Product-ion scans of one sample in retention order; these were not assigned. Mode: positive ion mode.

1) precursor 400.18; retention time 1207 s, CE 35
top [60-100%]: 131.9712
high [25-60%]: 268.9851
mid [5-25%]: 329.6608; 380.1665; 393.7181; 382.3060; 201.1190; 301.2363; 137.1254; 244.1698; 383.3091
low [0-5%]: 358.8896; 280.8629; 282.0789; 268.0772; 198.1489; 128.9976

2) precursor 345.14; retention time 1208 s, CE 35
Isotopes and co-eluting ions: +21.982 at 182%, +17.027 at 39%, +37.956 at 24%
top [60-100%]: 182.9989
high [25-60%]: 213.1919; 335.9342; 196.9291; 169.0976
mid [5-25%]: 338.9855; 198.0580; 327.3747; 232.1349; 325.0619; 185.0421; 301.1796; 310.3026; 162.8632; 164.8995; 315.2399; 295.1696; 200.1396; 245.1508; 336.7285; 294.0161
low [0-5%]: 299.1600; 132.9770; 304.0180; 307.0204; 300.0642; 309.0002; 323.8158

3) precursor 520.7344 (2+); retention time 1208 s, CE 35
top [60-100%]: 512.0894; 851.4164
high [25-60%]: 576.3437; 908.5219; 465.2009; 722.4080; 852.5234
mid [5-25%]: 416.8170; 503.1365; 704.4409; 408.1556; 593.3646; 909.4745; 448.2700; 337.2341; 503.9526; 723.3593; 319.1608; 190.1095; 257.1746; 426.2252; 577.3411; 558.3244; 455.0287; 686.3244; 301.0898; 408.8550; 489.6091

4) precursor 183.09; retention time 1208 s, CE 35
top [60-100%]: 164.9418
high [25-60%]: 146.8292
mid [5-25%]: 128.9655; 141.9902

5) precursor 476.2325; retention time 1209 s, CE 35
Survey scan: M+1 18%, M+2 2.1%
top [60-100%]: 183.0466
high [25-60%]: 344.8300
mid [5-25%]: 164.9670; 146.9034
low [0-5%]: 458.1139

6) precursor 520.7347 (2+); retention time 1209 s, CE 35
top [60-100%]: 851.4229; 511.9578
high [25-60%]: 576.3558; 416.9150; 908.3933; 722.4456; 704.4050; 465.1689; 337.1890; 503.0716; 852.4471; 319.2092
mid [5-25%]: 426.1524; 504.0428; 190.0880; 909.4326; 408.4913; 407.7796; 466.1839; 593.2320; 705.4873; 448.0739; 430.1671; 489.3875; 723.4577; 686.3050; 504.9528; 454.5716

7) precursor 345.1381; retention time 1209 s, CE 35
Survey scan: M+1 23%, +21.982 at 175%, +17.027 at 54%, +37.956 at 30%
top [60-100%]: 182.9923
high [25-60%]: 213.1436
mid [5-25%]: 327.0908; 163.1335; 232.2247
low [0-5%]: 146.9767; 328.1794; 325.1525; 318.2371

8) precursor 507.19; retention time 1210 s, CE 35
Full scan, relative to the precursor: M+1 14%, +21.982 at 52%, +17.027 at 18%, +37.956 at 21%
top [60-100%]: 345.0767; 367.3953; 406.9100; 183.1548
high [25-60%]: 349.0049; 219.2582; 389.2786; 489.1144
mid [5-25%]: 409.1516; 490.3957; 344.3109; 148.9652; 469.0943; 377.3474; 393.8432; 325.0464; 471.2211; 400.4703

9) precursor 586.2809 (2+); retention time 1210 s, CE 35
top [60-100%]: 520.8228
high [25-60%]: 1040.4812
mid [5-25%]: 549.9265; 521.9944; 512.1066; 561.0500; 788.2921; 360.2368; 568.3203; 851.5654; 522.7462; 609.2404; 689.9374; 664.4296; 471.0989
low [0-5%]: 660.0701; 447.4406; 545.1702; 574.5455; 404.0899; 400.2236; 577.7849

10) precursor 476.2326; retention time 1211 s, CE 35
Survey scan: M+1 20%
top [60-100%]: 183.0317
high [25-60%]: 344.8587
mid [5-25%]: 165.0220
low [0-5%]: 146.8355

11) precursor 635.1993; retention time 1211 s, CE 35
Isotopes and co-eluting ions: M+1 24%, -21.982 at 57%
top [60-100%]: 367.1831
mid [5-25%]: 548.1299
low [0-5%]: 452.8766; 603.7878

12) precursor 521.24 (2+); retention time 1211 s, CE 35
top [60-100%]: 512.0012; 851.4492; 503.4492
high [25-60%]: 576.4111; 722.4178; 908.5128; 852.5544; 465.2219; 416.8062; 704.3558
mid [5-25%]: 337.1859; 426.3700; 593.4251; 408.0710; 319.0484; 577.3427; 448.2221; 190.0451; 909.4353; 891.4013; 455.0928; 705.3854; 723.4702; 466.2144; 558.3883; 257.1649; 559.4180; 301.1283

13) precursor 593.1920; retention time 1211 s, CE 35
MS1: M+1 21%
top [60-100%]: 478.3398; 556.9876; 574.4849
high [25-60%]: 355.1571; 575.1266; 431.3605; 461.3851; 249.0764; 532.7514; 299.1821
mid [5-25%]: 268.8056; 324.8721; 496.4227; 503.2681; 534.8558; 505.3441; 217.1048

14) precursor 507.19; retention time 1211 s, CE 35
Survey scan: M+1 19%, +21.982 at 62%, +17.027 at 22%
top [60-100%]: 183.0743; 344.8627; 367.2888
high [25-60%]: 389.1328; 418.2229; 490.9851
mid [5-25%]: 470.6887; 342.9425; 436.4431; 487.2256; 414.4032; 184.1878; 445.4710; 498.4584; 489.3559; 433.1180; 480.2574; 447.6578; 247.9170
low [0-5%]: 357.2032; 461.0190

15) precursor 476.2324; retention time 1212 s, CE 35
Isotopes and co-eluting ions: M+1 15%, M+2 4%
top [60-100%]: 182.9552
mid [5-25%]: 344.8572; 164.9638
low [0-5%]: 146.9586

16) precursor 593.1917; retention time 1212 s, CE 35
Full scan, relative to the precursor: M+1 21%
top [60-100%]: 431.0190; 298.9232
mid [5-25%]: 529.2114; 544.2255; 367.4185; 324.6945; 254.9373; 461.0591; 290.8859; 294.6843; 363.1749; 259.2643; 357.3075; 410.1983
low [0-5%]: 369.1116; 575.4000

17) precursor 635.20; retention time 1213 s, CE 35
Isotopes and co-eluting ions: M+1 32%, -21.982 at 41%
top [60-100%]: 367.2189
mid [5-25%]: 617.6801

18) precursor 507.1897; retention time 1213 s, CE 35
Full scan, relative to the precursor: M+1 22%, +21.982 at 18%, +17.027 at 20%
top [60-100%]: 183.0631; 344.9362
high [25-60%]: 325.1095; 367.0406
mid [5-25%]: 289.2466; 462.8238; 369.0743; 425.1406; 487.0453; 270.9925; 335.3370; 465.7467; 497.8660; 378.1082; 315.0150; 464.5410; 290.9643; 162.9021; 403.2163; 389.3316; 391.4061; 232.0536; 471.3009; 490.1938; 213.0212
low [0-5%]: 392.1172; 489.2252; 268.8559

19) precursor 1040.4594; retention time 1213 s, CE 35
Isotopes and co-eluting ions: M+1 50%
top [60-100%]: 1025.6400
high [25-60%]: 1024.8419
mid [5-25%]: 910.3422; 724.5944; 853.4896; 723.5151; 688.6689; 833.7067; 705.2168; 706.3303; 698.1779; 1008.2661; 858.0566; 593.1418; 834.4435; 465.2434; 467.3180
low [0-5%]: 463.1948; 311.0571; 480.0841; 578.3579; 352.0084; 852.4634; 874.5479; 466.4623

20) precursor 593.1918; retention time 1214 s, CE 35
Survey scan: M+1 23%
top [60-100%]: 431.0300
mid [5-25%]: 324.9224; 295.0043; 298.9255; 543.9094; 461.0279; 574.2091; 575.5607; 268.9810; 543.1887; 367.2486; 565.7986; 541.0203
low [0-5%]: 530.4028; 259.0521; 437.8263; 249.2051; 528.0932; 556.3742; 456.7109; 416.3159; 568.0218; 293.2933; 271.1693

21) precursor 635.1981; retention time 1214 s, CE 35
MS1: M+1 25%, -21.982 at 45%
top [60-100%]: 367.3062
low [0-5%]: 488.3321; 506.2136; 617.5419

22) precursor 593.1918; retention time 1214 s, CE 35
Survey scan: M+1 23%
top [60-100%]: 431.1334
high [25-60%]: 429.2213; 275.1906; 527.7176; 461.1061; 464.7773; 281.7966
mid [5-25%]: 295.1817; 460.1117; 556.5594

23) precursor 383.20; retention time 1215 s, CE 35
top [60-100%]: 366.3279
high [25-60%]: 365.3416; 323.3435
mid [5-25%]: 373.9070; 349.1537; 368.0862; 341.2206; 280.3181; 175.0508; 286.3193; 299.1900; 268.9380; 158.0649; 272.7158; 367.3667; 234.8670; 347.3784; 345.3804; 374.7519
low [0-5%]: 348.2023; 359.2184; 147.0896; 251.0564; 270.1811; 305.3486; 206.1062; 291.0133; 295.1996

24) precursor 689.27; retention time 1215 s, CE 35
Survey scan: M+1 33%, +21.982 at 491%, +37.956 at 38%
top [60-100%]: 554.1462; 658.2797
high [25-60%]: 559.5859; 614.7249; 256.1089; 322.7776
mid [5-25%]: 471.0691; 680.2078; 552.5016; 364.9529; 570.3865; 509.2538; 670.7043; 466.8704; 527.4062; 522.8987

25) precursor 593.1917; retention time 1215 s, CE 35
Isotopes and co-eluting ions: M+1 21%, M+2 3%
top [60-100%]: 431.0673; 432.0918
mid [5-25%]: 577.4311

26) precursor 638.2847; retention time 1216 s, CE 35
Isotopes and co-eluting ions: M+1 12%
top [60-100%]: 345.0556; 183.1055
high [25-60%]: 506.5567; 625.9799
mid [5-25%]: 344.2831; 578.2105; 615.4352
low [0-5%]: 347.9793; 628.3787

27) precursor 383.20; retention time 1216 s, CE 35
top [60-100%]: 366.2682
high [25-60%]: 323.2856; 373.9235
mid [5-25%]: 349.2312; 175.1865; 341.3580; 157.9774; 368.2414; 347.3051; 191.1828; 209.2014; 365.3087; 348.2349; 299.2285
low [0-5%]: 269.2514; 321.3508; 252.2118; 217.2110; 304.9432; 367.2242

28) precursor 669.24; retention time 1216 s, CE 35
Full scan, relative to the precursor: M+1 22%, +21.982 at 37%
top [60-100%]: 324.1585; 644.6929; 518.2228; 420.1627; 650.9948
high [25-60%]: 553.3795; 571.1666; 233.0496; 540.3129; 633.4576; 486.9672; 289.1896; 506.8592; 588.7643
mid [5-25%]: 593.3079; 497.7012; 487.6884; 488.9346

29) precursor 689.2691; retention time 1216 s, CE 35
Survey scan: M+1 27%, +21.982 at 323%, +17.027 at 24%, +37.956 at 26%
top [60-100%]: 554.1609; 598.9921
high [25-60%]: 539.3016; 365.1478; 671.5774; 557.6062; 577.9587; 652.6480; 344.6678
mid [5-25%]: 527.3915; 283.0142; 627.1830; 538.2712; 338.9167; 543.5264

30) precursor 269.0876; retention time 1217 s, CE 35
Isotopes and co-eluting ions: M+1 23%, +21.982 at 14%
top [60-100%]: 137.0195
low [0-5%]: 210.0429

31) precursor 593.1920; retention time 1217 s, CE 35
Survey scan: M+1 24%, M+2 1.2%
top [60-100%]: 431.0129
high [25-60%]: 299.0022; 432.1591; 575.3834; 472.8058; 436.9516
mid [5-25%]: 277.0664; 224.1080; 296.2054; 485.4598; 566.2324; 424.2186; 490.2123; 249.1407; 269.1546; 344.0891; 294.9615; 496.2169; 207.9760; 322.1813; 319.3843
low [0-5%]: 350.0858; 529.0870

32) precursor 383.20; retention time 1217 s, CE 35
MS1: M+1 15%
top [60-100%]: 366.2361
high [25-60%]: 323.2223; 374.1326; 349.2614
mid [5-25%]: 175.1554; 365.1789; 269.1581; 341.3412; 158.0629; 209.1164; 280.3384; 330.2887; 321.2641; 367.2034; 208.1152; 191.1679
low [0-5%]: 347.1660; 270.2562; 326.2621; 320.2033; 222.9949; 115.0252; 206.1913; 157.0260; 156.1514; 201.0626; 221.0727

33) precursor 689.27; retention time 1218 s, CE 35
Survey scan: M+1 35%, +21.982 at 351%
top [60-100%]: 554.0212
high [25-60%]: 527.2374; 668.5425; 499.2966
mid [5-25%]: 541.2034; 670.9003; 345.2088; 574.2319

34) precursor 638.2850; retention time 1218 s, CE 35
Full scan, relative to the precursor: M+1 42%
top [60-100%]: 344.9084
high [25-60%]: 183.0621; 466.0306; 324.9385
mid [5-25%]: 456.0418; 475.3602; 369.3212; 507.0587; 370.1953; 314.9930; 476.8079; 340.2281

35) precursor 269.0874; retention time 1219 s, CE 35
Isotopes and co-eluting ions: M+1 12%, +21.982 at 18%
top [60-100%]: 136.9815
mid [5-25%]: 251.1377
low [0-5%]: 155.9797; 227.2068

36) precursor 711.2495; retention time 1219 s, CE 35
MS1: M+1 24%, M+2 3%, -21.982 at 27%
top [60-100%]: 367.2889
high [25-60%]: 540.0767; 368.2960; 682.5942
mid [5-25%]: 220.0712; 363.9224; 501.2906; 695.5457; 550.6723
low [0-5%]: 694.2809; 379.7664

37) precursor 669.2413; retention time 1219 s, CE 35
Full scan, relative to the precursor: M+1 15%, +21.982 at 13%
top [60-100%]: 420.3287; 661.0503
high [25-60%]: 485.2120; 571.1547; 518.0286
mid [5-25%]: 627.6445; 256.3101; 324.0818; 329.9750

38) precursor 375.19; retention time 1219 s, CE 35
top [60-100%]: 228.0725
high [25-60%]: 358.2082; 357.2035; 262.0816
mid [5-25%]: 340.2089; 211.1170
low [0-5%]: 366.1339; 283.7797; 146.8978; 226.1144

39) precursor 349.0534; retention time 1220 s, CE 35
top [60-100%]: 137.0146
high [25-60%]: 329.9343; 136.0915
mid [5-25%]: 331.1204; 233.1160; 243.1694; 119.0223; 303.1536; 327.0647; 216.0135
low [0-5%]: 215.0874; 110.0106; 312.2081; 229.0813; 340.7090; 191.0875; 334.0175; 320.3745

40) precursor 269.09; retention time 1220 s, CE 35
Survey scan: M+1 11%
top [60-100%]: 137.0096
mid [5-25%]: 251.0646

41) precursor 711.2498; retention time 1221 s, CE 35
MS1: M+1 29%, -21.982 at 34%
top [60-100%]: 368.2751
high [25-60%]: 367.2972; 621.4588; 694.9669; 533.9664
mid [5-25%]: 702.9315; 580.3292; 530.1548; 471.2441; 452.8554; 662.3589; 350.1589

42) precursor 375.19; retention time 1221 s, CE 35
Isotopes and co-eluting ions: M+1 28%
top [60-100%]: 228.0197; 358.2537
high [25-60%]: 357.1570
mid [5-25%]: 262.1203; 211.1564; 340.1958
low [0-5%]: 242.1129; 200.0847; 226.0106; 243.0683; 330.1973; 363.1588

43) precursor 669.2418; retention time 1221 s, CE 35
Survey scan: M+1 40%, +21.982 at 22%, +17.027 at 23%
top [60-100%]: 571.1391
high [25-60%]: 420.2944; 518.0482; 651.3482; 325.0716; 592.6989
mid [5-25%]: 500.0574; 344.6766; 508.0795; 507.0731; 586.5748; 533.1243; 375.1747; 324.1268; 256.2728; 203.0596; 652.3530; 227.2078; 409.0191; 534.9565; 487.2762; 322.0756
low [0-5%]: 637.4655; 404.1171; 514.8372; 633.5924

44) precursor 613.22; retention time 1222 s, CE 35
top [60-100%]: 579.8077
high [25-60%]: 537.7247; 570.7827; 537.0381; 595.2813; 475.3886; 546.5248; 550.5530; 462.3431; 267.0298; 478.9581; 563.8866; 277.2144; 538.4443
mid [5-25%]: 355.0220; 368.3861; 412.0681; 577.1393; 484.1712; 539.2792; 596.2411; 322.3589; 586.1791; 501.1058; 269.2465; 312.9047; 525.8391; 556.4080

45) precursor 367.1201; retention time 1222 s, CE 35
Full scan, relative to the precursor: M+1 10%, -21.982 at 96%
top [60-100%]: 205.0639
low [0-5%]: 317.7191; 349.3542; 156.1025; 275.0572; 360.3420

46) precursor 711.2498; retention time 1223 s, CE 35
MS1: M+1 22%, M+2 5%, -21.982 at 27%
top [60-100%]: 367.2445
high [25-60%]: 530.3363; 368.2080
mid [5-25%]: 539.7497; 582.3932; 702.3899

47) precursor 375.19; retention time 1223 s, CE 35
top [60-100%]: 228.0834
high [25-60%]: 358.2515
mid [5-25%]: 357.2216; 340.2924; 262.2472; 211.2059
low [0-5%]: 182.9630; 242.2318; 368.9789; 200.1120; 270.2478; 133.1101

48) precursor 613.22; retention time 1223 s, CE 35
top [60-100%]: 603.0159; 462.2335
high [25-60%]: 355.7261; 595.2126; 269.0776; 379.0571; 477.4119; 438.9623; 489.3831; 457.2668
mid [5-25%]: 571.1192; 478.1645; 551.2825; 422.8731
low [0-5%]: 544.2042; 288.3439

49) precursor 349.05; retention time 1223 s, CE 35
top [60-100%]: 136.9849; 330.2173
high [25-60%]: 135.9866
mid [5-25%]: 273.1467; 119.0682; 207.1018; 148.1487
low [0-5%]: 340.3859

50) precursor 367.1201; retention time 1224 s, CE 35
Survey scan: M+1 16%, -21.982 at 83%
top [60-100%]: 204.9891
mid [5-25%]: 355.3290; 317.7674
low [0-5%]: 358.7451

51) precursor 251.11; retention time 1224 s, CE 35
top [60-100%]: 233.0383
high [25-60%]: 189.8981; 149.9593; 204.9345
mid [5-25%]: 203.1953; 242.1766
low [0-5%]: 160.8316

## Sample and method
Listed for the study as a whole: food metagenome, blank sample
Instrument: LTQ-FT (Thermo Fisher Scientific)
This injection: organism: food metagenome; food: Pork hum
Data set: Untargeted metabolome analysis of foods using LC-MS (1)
